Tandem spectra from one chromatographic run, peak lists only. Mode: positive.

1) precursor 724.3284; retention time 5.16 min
strong (>30%): 427.0598 445.0713
medium (5-30%): 97.0554 104.0945 151.0591 177.0832 191.9070 226.0982 259.1232 265.0317 282.8522 283.0135 302.2482 307.9623 323.2741 337.1021 347.0863 347.9943 365.1035 378.1805 387.1748 417.1434 428.0610 429.0622 437.0625 446.0725 454.2334 510.7767 552.2762 574.9651 706.3138 724.3309
weak (<5%): 85.0145 253.1612 334.1891 351.9510

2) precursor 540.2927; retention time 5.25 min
strong (>30%): 262.2490
medium (5-30%): 94.0538 96.0665 101.0465 103.0261 107.0624 109.0910 122.0859 131.0791 142.8942 146.0915 159.0991 188.1088 201.0853 209.0472 221.0744 221.2145 235.1420 245.2187 247.2463 256.1236 263.2528 264.2487 280.2560 287.1137 290.0720 298.2682 308.7613 315.1174 342.7590 353.1711 374.8088 380.1269 424.2002 449.0830 525.2762

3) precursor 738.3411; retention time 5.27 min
strong (>30%): 427.0578 445.0702
medium (5-30%): 161.0106 169.0959 180.8246 199.0383 206.0573 206.1286 234.0641 273.9431 289.1788 305.1010 316.8191 318.0694 324.9987 340.9984 360.8293 362.8287 364.8225 365.1109 365.9412 410.8695 418.7643 419.8185 428.0548 429.0629 444.7420 445.1613 446.0736 447.0787 554.0240 593.2971 598.5475 619.0535 712.7910 720.5017

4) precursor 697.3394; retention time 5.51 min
strong (>30%): 697.3398
medium (5-30%): 52.0092 119.0763 163.1391 165.0439 179.0992 193.0514 196.8581 216.0199 231.0902 231.1325 245.1348 250.1745 254.8210 261.2072 279.1565 292.9230 298.2683 301.0798 301.1522 320.2500 329.0916 337.1039 338.1304 351.2537 375.2055 385.1982 387.2175 399.2132 408.8093 419.3220 484.0409 512.8539 520.1636 555.3217 601.0696

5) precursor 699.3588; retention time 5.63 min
strong (>30%): 699.3566
medium (5-30%): 93.0586 128.0336 129.0456 133.0876 161.1243 165.0823 168.1307 214.0727 216.9180 261.0322 263.2643 277.1343 306.7599 307.0490 307.1047 312.2961 363.0762 364.1414 413.1255 415.2576 417.2854 423.1574 449.7367 489.3080 537.3122 538.3035 539.2964 558.3517 564.3896 570.2986 596.9736 604.4424 643.3244 688.7291 694.9982

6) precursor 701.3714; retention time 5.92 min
strong (>30%): 701.3735
medium (5-30%): 156.0274 161.0006 190.1594 243.0229 245.2198 254.8179 264.2392 269.2194 290.1602 337.0983 338.2719 344.1960 383.1834 513.3043 539.3301 541.3153 699.3558
weak (<5%): 147.0302 165.0746 169.0831 170.0772 191.0211 199.1618 261.9016 305.0873 331.1486 339.2751 347.9791 350.7472 359.1662 387.3583 426.6729 573.1739 591.6088 698.1350

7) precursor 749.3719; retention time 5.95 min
strong (>30%): 749.3688
medium (5-30%): 133.0944 146.0531 159.1117 177.1597 183.1148 201.1643 203.1371 217.0642 222.0599 237.1582 268.2189 308.7545 344.1849 359.6862 396.7613 404.2961 430.6973 479.2943 482.7520 569.9706 573.2462 587.3105 701.3530
weak (<5%): 113.0456 195.1091 213.1573 224.1532 228.1832 348.0310 355.2738 371.7672 392.7249 412.2206 426.6851 601.1524

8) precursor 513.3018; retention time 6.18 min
strong (>30%): 513.3005
medium (5-30%): 79.0407 104.0984 123.1037 125.0235 163.1390 179.0992 184.0656 202.0280 219.2045 220.9031 235.0963 237.2256 238.2278 242.2827 251.1186 254.9860 271.0424 275.1454 313.0727 313.0973 324.3110 325.3214 335.2560 337.1587 341.0242 351.2536 361.1524 367.2048 377.7240 427.1491 430.7433 449.8164 454.2922 494.2933 510.3632

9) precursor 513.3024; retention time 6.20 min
strong (>30%): 513.3046
medium (5-30%): 91.0405 104.0964 107.0378 113.0160 132.0871 135.1110 153.1183 159.1067 174.0695 184.0710 195.0757 208.9955 229.1059 235.9413 236.1338 274.2032 294.9030 299.9597 311.1233 317.2050 332.2092 340.1914 343.1349 346.1274 346.9452 357.1760 367.2391 371.1817 381.4692 417.2363 421.2495 454.2794 458.3134 495.3015 511.2480

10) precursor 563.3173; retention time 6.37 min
strong (>30%): 563.3190
medium (5-30%): 85.0162 95.0406 104.0942 107.0357 119.0438 133.0966 140.1061 147.1170 157.0945 161.1241 171.1105 173.1266 198.8505 201.1586 247.1026 251.1721 280.2968 285.1433 291.1293 303.1597 311.2323 319.1836 337.1018 357.1910 371.1656 385.2730 397.0979 409.1992 417.1876 438.1307 471.8425 498.9891 500.2687 520.1997 539.3144

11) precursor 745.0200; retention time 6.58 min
strong (>30%): 104.0949 504.3416 505.3445
medium (5-30%): 86.0840 445.2649 446.2780 482.3616 501.3409 506.3450 507.3607
weak (<5%): 87.0873 105.0967 117.1039 311.6813 326.1573 327.0374 340.3270 345.9535 397.2404 421.2535 432.2008 437.4568 444.9726 483.3560 497.3562 502.3427 503.3216 503.3724 504.4194 506.4186 562.2908 586.4582 654.1280 742.0030 742.5070 743.0267

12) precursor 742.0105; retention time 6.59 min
strong (>30%): 504.3419
medium (5-30%): 86.0883 104.0952 105.0997 445.2671 482.3627 483.3543 505.3459 742.0163
weak (<5%): 53.9412 116.0970 233.1374 256.3082 340.0483 371.1005 395.2176 396.2149 403.1896 434.7088 442.2721 446.2736 472.2916 473.2943 496.4523 497.3474 500.3620 501.3363 502.3605 503.6712 504.5058 506.3545 507.9183 534.2758 564.2945 582.3090 739.5194

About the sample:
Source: Porites
MS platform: maXis
Study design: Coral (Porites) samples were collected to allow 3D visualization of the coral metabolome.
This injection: material: coral tissue
Dataset: 3D Coral Metabolomics
